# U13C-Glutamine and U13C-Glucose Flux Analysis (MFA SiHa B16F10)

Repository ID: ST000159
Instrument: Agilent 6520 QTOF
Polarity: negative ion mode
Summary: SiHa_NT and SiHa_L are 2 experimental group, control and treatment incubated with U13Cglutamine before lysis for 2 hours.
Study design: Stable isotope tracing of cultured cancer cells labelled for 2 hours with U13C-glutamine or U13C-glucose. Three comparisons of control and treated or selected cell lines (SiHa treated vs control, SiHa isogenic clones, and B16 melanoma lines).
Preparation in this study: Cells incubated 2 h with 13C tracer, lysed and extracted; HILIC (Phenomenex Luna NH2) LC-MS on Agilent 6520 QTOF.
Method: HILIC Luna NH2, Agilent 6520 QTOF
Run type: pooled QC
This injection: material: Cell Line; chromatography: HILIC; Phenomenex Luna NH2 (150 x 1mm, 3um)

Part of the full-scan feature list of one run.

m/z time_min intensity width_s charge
390.038 13.78 1.1e3 16 -
157.024 13.80 3.2e3 19 -
295.077 13.80 2.4e3 10 -
290.062 13.80 2.3e3 11 -
352.053 13.80 1.8e3 16 -
319.005 13.80 1.6e3 10 -
331.072 13.80 1.3e3 5 -
198.020 13.81 2.0e3 8 -
118.032 13.81 1.4e3 10 -
218.047 13.81 1.1e3 7 -
349.047 13.83 3.6e3 15 -
326.060 13.83 2.1e3 17 -
504.064 13.83 1.2e3 12 -
91.053 13.83 1.2e3 19 -
505.064 13.83 1.2e3 10 -
332.075 13.85 2.5e3 14 -
88.044 13.85 2.2e3 15 -
521.091 13.85 1.4e3 9 -
325.055 13.86 2.2e3 11 -
348.041 13.86 2.1e3 20 -
309.094 13.86 2.0e3 17 -
330.074 13.86 1.9e3 18 -
522.090 13.86 1.3e3 14 -
227.106 13.86 1.3e3 5 -
327.063 13.88 3.5e3 15 -
354.058 13.88 2.6e3 16 -
523.094 13.88 1.5e3 15 -
524.093 13.88 1.4e3 10 -
514.066 13.88 1.4e3 12 -
250.033 13.90 3.0e3 23 -
519.083 13.90 2.4e3 14 1
354.062 13.90 2.0e3 9 -
497.098 13.90 1.1e3 14 -
304.077 13.91 4.0e3 15 -
303.075 13.91 2.9e3 17 -
344.086 13.91 2.7e3 18 -
518.078 13.91 1.3e3 11 -
531.080 13.91 1.3e3 4 -
307.982 13.91 1.2e3 24 -
517.080 13.91 1.2e3 12 -
131.047 13.93 3.6e3 18 -
233.064 13.93 2.7e3 14 -
555.079 13.93 2.4e3 15 1
341.077 13.93 2.0e3 9 -
368.072 13.93 1.4e3 16 -
319.097 13.95 2.9e3 18 -
536.100 13.95 1.9e3 6 1
341.995 13.95 1.8e3 25 1
102.057 13.95 1.6e3 17 -
322.106 13.96 4.0e3 18 -
533.096 13.96 3.3e3 15 1
345.087 13.96 3.2e3 22 -
339.071 13.96 3.1e3 13 -
404.054 13.96 2.6e3 20 1
560.094 13.96 2.3e3 13 -
228.050 13.96 2.1e3 20 -
153.068 13.96 1.5e3 17 -
346.092 13.96 1.4e3 18 -
319.145 13.96 1.4e3 13 -
368.992 13.96 1.3e3 27 -
340.075 13.98 3.5e3 15 -
538.114 13.98 3.3e3 14 -
361.051 13.98 3.1e3 15 -
285.999 13.98 2.9e3 26 -
367.072 13.98 2.9e3 18 -
291.015 13.98 2.7e3 7 -
172.043 13.98 2.4e3 24 -
470.027 13.98 1.9e3 22 -
399.038 13.98 1.6e3 19 -
321.102 14.00 3.8e3 16 -
362.057 14.00 3.6e3 17 -
255.047 14.00 3.1e3 21 -
285.102 14.00 1.8e3 8 -
528.082 14.00 1.7e3 17 -
729.126 14.00 1.4e3 11 1
363.060 14.01 2.1e3 17 -
341.082 14.01 2.0e3 12 -
550.078 14.03 1.4e3 12 -
465.011 14.03 1.3e3 23 1
291.021 14.05 2.5e3 7 -
384.981 14.05 1.5e3 7 -
131.080 14.05 1.4e3 15 -
558.090 14.05 1.2e3 14 -
319.003 14.06 2.3e3 28 -
379.955 14.06 2.1e3 12 -
365.068 14.06 1.6e3 5 -
211.030 14.06 1.4e3 18 -
379.958 14.08 2.0e3 34 -
277.003 14.08 1.5e3 35 -
858.134 14.08 1.3e3 17 1
210.025 14.08 1.3e3 22 -
510.021 14.10 1.3e3 20 -
211.075 14.10 1.3e3 19 -
836.154 14.11 1.6e3 14 -
853.119 14.11 1.5e3 15 1
831.137 14.13 1.5e3 14 -
193.055 14.15 2.0e3 17 -
550.087 14.15 1.5e3 15 -
584.019 14.16 1.2e3 16 -
177.039 14.18 2.4e3 25 -
